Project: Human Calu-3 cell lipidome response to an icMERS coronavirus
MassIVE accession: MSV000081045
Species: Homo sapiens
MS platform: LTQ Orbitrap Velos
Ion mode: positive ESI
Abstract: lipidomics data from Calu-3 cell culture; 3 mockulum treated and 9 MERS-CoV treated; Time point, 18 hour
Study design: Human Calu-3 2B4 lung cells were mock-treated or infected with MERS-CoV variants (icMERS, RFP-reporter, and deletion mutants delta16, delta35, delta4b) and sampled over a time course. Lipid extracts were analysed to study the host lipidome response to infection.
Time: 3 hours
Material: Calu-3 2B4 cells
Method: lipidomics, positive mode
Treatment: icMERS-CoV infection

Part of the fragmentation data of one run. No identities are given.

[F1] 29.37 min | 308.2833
* 129.0690 2.06
* 134.0664 1.85
* 145.1137 1.94
* 164.9226 2.37
* 171.0140 1.86
* 232.8143 2.03
* 273.2573 5.79
* 291.2678 10.19
* 308.2812 100.00

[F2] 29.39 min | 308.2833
* 123.0441 8.11
* 148.9556 4.77
* 178.0328 5.16
* 184.1463 8.74
* 244.1967 5.14
* 249.0912 4.91
* 273.3191 48.39
* 290.1845 35.47
* 291.2415 100.00
* 308.2875 54.39

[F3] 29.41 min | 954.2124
* 340.0341 13.67
* 580.2100 100.00
* 598.1993 25.44
* 669.6268 5.19
* 670.6790 7.35
* 834.6031 4.10
* 869.5068 5.13
* 935.9194 4.82

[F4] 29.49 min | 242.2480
* 102.0350 34.00
* 125.0117 12.12
* 169.1459 12.86
* 182.1715 21.66
* 183.2036 11.29
* 200.0857 8.50
* 201.1275 9.97
* 207.1747 22.29
* 224.2245 93.70
* 225.1871 100.00

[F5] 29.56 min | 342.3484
* 97.0314 7.55
* 254.1082 7.14
* 255.1154 8.04
* 283.2088 6.19
* 286.3102 15.31
* 298.2614 8.76
* 299.2347 7.82
* 307.2583 6.45
* 324.3413 100.00
* 325.3248 27.78

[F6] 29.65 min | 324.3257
* 142.1046 24.54
* 156.1254 18.29
* 170.2024 25.73
* 184.2258 25.21
* 212.2084 21.81
* 226.2475 18.64
* 247.2024 34.16
* 268.3241 33.91
* 306.2929 100.00
* 307.3101 72.94

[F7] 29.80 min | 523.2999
* 117.0038 11.35
* 193.0493 11.33
* 221.0995 9.84
* 309.2570 8.20
* 325.1955 38.57
* 401.2361 100.00
* 505.4783 6.74

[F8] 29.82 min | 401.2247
* 289.1651 4.20
* 311.3191 10.54
* 341.3456 5.76
* 345.2088 100.00
* 346.2544 12.23
* 355.4254 6.85
* 383.4039 32.13
* 384.3818 13.85
* 392.8134 5.70

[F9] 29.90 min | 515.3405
* 120.9661 4.36
* 125.0561 4.12
* 128.9538 7.46
* 347.1427 4.63
* 403.2041 20.51
* 441.2551 34.91
* 459.2670 100.00

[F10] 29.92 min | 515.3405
* 430.3929 4.21
* 441.2549 23.01
* 459.2936 100.00
* 497.3729 36.77
* 498.4144 9.86

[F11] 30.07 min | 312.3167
* 275.2677 4.18
* 276.2945 6.40
* 277.3077 48.12
* 294.2995 12.82
* 295.3105 100.00

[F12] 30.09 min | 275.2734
* 109.0638 25.93
* 121.0275 32.71
* 135.0506 95.21
* 149.0932 100.00
* 163.0888 85.30
* 177.1016 53.12
* 191.1376 46.63
* 193.2291 27.98
* 205.2292 37.62
* 219.2589 36.65

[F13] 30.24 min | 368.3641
* 308.3661 5.06
* 309.2150 4.03
* 340.3595 100.00
* 341.3997 6.29
* 350.3226 34.01
* 351.3405 6.66

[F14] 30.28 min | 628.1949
* 223.0848 39.67
* 341.3889 22.95
* 355.1315 21.44
* 371.1250 100.00
* 445.1664 31.45
* 542.8021 8.08
* 593.1238 26.98
* 609.7703 11.53
* 610.6342 41.94
* 611.5363 48.97

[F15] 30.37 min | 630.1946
* 223.0311 39.72
* 371.0611 37.85
* 373.1465 52.23
* 447.1226 32.95
* 517.2444 21.83
* 529.3202 22.25
* 545.2778 27.28
* 595.3098 66.31
* 612.4666 100.00
* 613.3328 50.27

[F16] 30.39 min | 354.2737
* 102.9718 71.01
* 175.0568 35.17
* 266.9613 23.16
* 283.2088 5.93
* 284.9367 7.40
* 294.1936 6.50
* 309.2984 14.13
* 319.2236 7.28
* 336.2767 100.00
* 337.3071 42.51

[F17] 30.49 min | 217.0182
* 115.0354 8.67
* 129.0835 13.90
* 130.0906 10.80
* 135.1297 11.25
* 155.0410 53.66
* 157.1396 79.20
* 161.1524 13.70
* 173.0885 96.34
* 175.1412 9.49
* 199.1556 100.00

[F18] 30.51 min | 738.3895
* 548.2517 24.94
* 549.3251 6.41
* 681.4924 4.42
* 694.4402 4.99
* 695.4297 100.00
* 720.4420 12.16

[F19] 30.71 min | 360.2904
* 147.1487 13.89
* 201.2285 18.85
* 215.2003 11.41
* 223.1382 12.09
* 227.2285 11.23
* 269.1989 13.68
* 293.3250 24.67
* 311.3713 27.17
* 342.3529 54.30
* 343.3246 100.00

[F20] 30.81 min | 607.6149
* 298.2861 100.00
* 310.2964 37.57
* 323.1776 95.95
* 324.1199 5.57
* 341.2528 6.67
* 549.5211 5.97
* 551.3993 5.97
* 589.5602 6.88

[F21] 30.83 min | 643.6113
* 336.1429 27.64
* 359.2050 26.20
* 503.2159 28.17
* 545.2357 37.50
* 547.0138 21.11
* 583.4752 25.49
* 585.3251 28.37
* 597.6716 24.69
* 625.7086 100.00
* 626.5305 46.68

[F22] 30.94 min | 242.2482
* 155.1874 5.71
* 168.0551 4.01
* 169.1393 3.99
* 183.1732 8.26
* 189.1991 3.85
* 196.1388 7.67
* 200.0899 8.91
* 206.0620 4.22
* 224.2552 39.94
* 242.2506 100.00

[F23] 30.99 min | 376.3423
* 302.1895 7.99
* 313.2045 7.53
* 317.3207 6.57
* 319.2661 11.84
* 320.2641 7.82
* 321.1935 13.37
* 345.2645 6.51
* 358.3073 15.00
* 359.2883 48.36
* 376.3404 100.00

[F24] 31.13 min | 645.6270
* 183.9243 18.62
* 334.3148 100.00
* 503.7955 12.31
* 557.5223 14.01
* 573.6473 13.02
* 585.5930 17.44
* 587.4359 19.01
* 601.6092 20.81
* 627.4583 46.38
* 628.4845 30.63

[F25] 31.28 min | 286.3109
* 149.1631 6.09
* 177.1217 15.78
* 211.1503 5.25
* 245.0953 5.54
* 251.2606 5.78
* 252.2471 5.65
* 258.2013 5.29
* 268.3237 100.00
* 269.2390 55.48

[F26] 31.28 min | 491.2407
* 169.0261 11.91
* 184.9875 12.04
* 206.9768 12.99
* 223.9787 7.55
* 224.9792 100.00
* 378.1910 7.24
* 379.1946 14.84
* 487.2070 11.78
* 489.2236 36.11
* 491.2410 58.54

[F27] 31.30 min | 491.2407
* 169.0689 15.11
* 206.9646 21.69
* 403.2621 14.50
* 431.3911 40.19
* 433.4502 21.95
* 434.3527 32.78
* 435.3222 100.00
* 473.5153 90.65
* 474.4778 24.61
* 489.3311 17.45

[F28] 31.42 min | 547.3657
* 345.7841 7.67
* 365.3082 7.59
* 443.4997 8.60
* 463.1190 8.87
* 487.3661 36.47
* 489.4127 13.84
* 508.0609 9.81
* 529.3595 100.00
* 530.3581 66.55
* 538.9778 10.66

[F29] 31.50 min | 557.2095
* 183.0901 13.68
* 340.0092 13.85
* 538.8656 5.02
* 540.1093 100.00

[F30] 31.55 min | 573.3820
* 452.5338 33.36
* 475.1775 26.64
* 488.3227 30.10
* 513.3248 34.28
* 515.3024 38.83
* 529.1542 37.79
* 538.4418 29.34
* 555.5830 100.00
* 556.4933 61.34
* 564.9046 24.61

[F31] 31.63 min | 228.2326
* 95.0837 20.84
* 116.0894 12.71
* 128.1357 29.28
* 175.1854 16.29
* 182.0544 14.53
* 185.1311 23.83
* 192.1679 28.16
* 193.1286 79.07
* 210.1723 56.12
* 211.2251 100.00

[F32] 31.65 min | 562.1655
* 361.3154 51.12
* 362.4259 11.72
* 499.2706 7.79
* 501.5150 10.34
* 502.4300 9.60
* 516.3258 31.74
* 517.4323 100.00
* 543.7489 18.97
* 544.4550 66.85
* 545.4625 18.43

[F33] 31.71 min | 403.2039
* 329.1420 5.56
* 347.1390 100.00
* 348.1742 10.03
* 385.3204 13.21

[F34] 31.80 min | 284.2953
* 247.2143 7.20
* 249.2273 43.79
* 266.2510 14.26
* 267.2538 100.00

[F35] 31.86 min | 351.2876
* 123.0604 5.12
* 151.0442 4.64
* 236.8323 3.22
* 249.2385 4.80
* 277.2420 4.66
* 295.2325 4.23
* 305.3806 4.27
* 333.3464 36.94
* 334.3294 10.91
* 351.2899 100.00

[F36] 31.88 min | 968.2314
* 340.0462 12.56
* 594.1829 100.00
* 612.1698 41.04
* 882.7067 5.28
* 883.6395 4.38
* 950.2256 6.01
* 951.2245 6.57

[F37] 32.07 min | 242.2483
* 102.0657 9.30
* 182.1111 11.95
* 183.0601 10.02
* 184.0480 8.59
* 189.2282 6.63
* 200.0548 16.50
* 206.1266 8.21
* 224.2126 28.20
* 225.0958 74.66
* 242.2483 100.00

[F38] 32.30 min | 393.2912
* 113.0904 33.62
* 114.0943 26.49
* 148.9150 79.39
* 149.9212 81.54
* 150.9271 50.54
* 167.9640 18.18
* 279.1302 21.08
* 280.1838 78.56
* 281.0959 100.00
* 375.3286 36.06

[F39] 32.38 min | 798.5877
* 184.0947 23.12
* 207.9024 20.39
* 407.4696 18.80
* 591.7499 47.78
* 599.6574 22.68
* 659.3993 20.31
* 701.3971 21.02
* 739.5747 29.22
* 756.7012 19.37
* 780.8478 100.00

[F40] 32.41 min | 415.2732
* 171.0056 14.16
* 172.0090 8.48
* 189.0161 30.93
* 190.0196 17.82
* 191.0209 6.08
* 301.1412 39.14
* 302.1448 98.62
* 303.1473 30.28
* 415.2727 100.00

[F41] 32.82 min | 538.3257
* 167.8648 16.46
* 477.3240 100.00
* 478.3863 7.18
* 505.0539 5.20
* 520.5232 10.04
* 521.3282 15.91

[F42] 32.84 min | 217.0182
* 128.9824 12.89
* 130.0738 14.21
* 155.0151 88.57
* 157.1242 79.05
* 158.0040 9.78
* 171.0861 8.15
* 173.1012 87.55
* 175.0587 9.74
* 199.0820 100.00
* 200.1254 12.61

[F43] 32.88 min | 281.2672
* 246.2517 4.57
* 247.2546 55.13
* 264.2899 12.71
* 265.2756 100.00

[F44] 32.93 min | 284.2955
* 249.1960 53.17
* 266.2333 15.23
* 267.2253 98.93
* 284.2969 100.00

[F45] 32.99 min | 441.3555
* 315.2441 4.85
* 357.0574 4.32
* 381.2182 4.26
* 395.4643 4.69
* 423.4021 100.00
* 424.2949 9.15

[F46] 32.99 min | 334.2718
* 101.1204 35.28
* 128.9538 100.00
* 139.0523 33.99
* 164.9201 56.14
* 269.8461 31.72
* 292.7943 32.64
* 316.2980 47.65

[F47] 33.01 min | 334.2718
* 138.1784 9.49
* 140.9766 10.10
* 206.0869 10.09
* 208.1429 12.80
* 238.2847 8.76
* 275.2169 21.68
* 276.1610 19.33
* 288.2765 32.75
* 316.2811 100.00
* 317.2910 69.29

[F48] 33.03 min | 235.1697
* 123.1152 20.34
* 128.9268 10.58
* 135.1502 10.16
* 151.1315 16.41
* 179.1728 52.10
* 180.1465 9.64
* 189.2003 9.28
* 193.0702 60.50
* 217.2627 100.00
* 219.1911 10.77

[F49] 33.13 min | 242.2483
* 115.0805 17.50
* 157.1266 17.32
* 182.1332 18.75
* 183.1364 27.36
* 188.0840 51.70
* 200.2034 30.27
* 209.2552 16.67
* 214.1746 18.09
* 224.1413 100.00
* 225.2479 91.85

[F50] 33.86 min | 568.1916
* 350.2558 5.83
* 371.0190 23.11
* 435.3449 9.08
* 507.4862 13.09
* 508.3247 7.70
* 510.4643 6.43
* 519.0985 100.00
* 549.6867 16.10
* 550.5614 15.62
* 551.5084 20.40

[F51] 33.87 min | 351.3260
* 95.0854 70.85
* 97.1010 45.97
* 109.1012 99.41
* 123.1169 91.11
* 137.1327 100.00
* 151.1482 53.27
* 165.1637 43.65
* 183.1383 85.16
* 333.3152 62.94
* 351.3218 72.27

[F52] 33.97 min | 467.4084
* 364.1497 6.29
* 407.3650 14.30
* 408.2921 7.19
* 409.3003 6.46
* 412.7144 8.06
* 421.4782 14.41
* 422.7160 7.53
* 425.1840 8.85
* 449.4380 100.00
* 450.3142 31.26

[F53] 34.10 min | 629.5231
* 363.2733 2.53
* 431.3373 21.02
* 461.3351 2.68
* 475.4007 8.65
* 487.3980 2.48
* 517.3980 38.82
* 543.4621 8.61
* 629.5197 100.00

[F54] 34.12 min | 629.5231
* 364.4077 4.09
* 431.4288 20.48
* 461.4508 5.41
* 475.4682 5.66
* 487.4650 7.23
* 517.4727 100.00
* 518.5002 26.37
* 543.5518 13.02
* 544.4470 5.97

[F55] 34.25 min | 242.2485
* 155.1634 19.24
* 169.1404 39.24
* 183.1402 15.18
* 198.1214 14.50
* 199.0842 14.20
* 206.1454 18.97
* 207.2296 23.43
* 214.1412 16.57
* 224.1636 36.30
* 225.1882 100.00

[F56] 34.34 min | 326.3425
* 175.0287 11.82
* 251.0202 46.73
* 257.2600 10.20
* 258.2713 13.82
* 267.0871 12.98
* 270.2807 9.22
* 290.2930 9.34
* 291.3588 40.85
* 308.1952 33.83
* 309.2958 100.00

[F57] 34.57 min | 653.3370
* 281.1306 4.09
* 283.1100 7.61
* 311.1414 8.74
* 337.1936 5.26
* 367.2045 8.11
* 447.1698 2.46
* 541.2115 10.10
* 597.2755 57.23
* 653.3379 100.00

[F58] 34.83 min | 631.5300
* 432.3407 6.21
* 433.3442 4.17
* 475.3986 2.73
* 476.4037 8.13
* 477.4063 4.17
* 518.4012 12.49
* 519.4038 10.94
* 544.4661 2.77
* 545.4693 3.15
* 631.5305 100.00

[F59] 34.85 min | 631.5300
* 431.3800 8.19
* 432.3583 18.99
* 433.3537 8.29
* 476.4446 7.32
* 488.4331 6.84
* 517.4886 24.43
* 518.4563 100.00
* 519.4146 58.40
* 544.4942 14.39
* 545.4962 9.28

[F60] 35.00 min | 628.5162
* 431.4064 23.28
* 461.3963 5.58
* 475.4795 7.41
* 487.4694 8.20
* 517.4427 100.00
* 543.5258 15.88
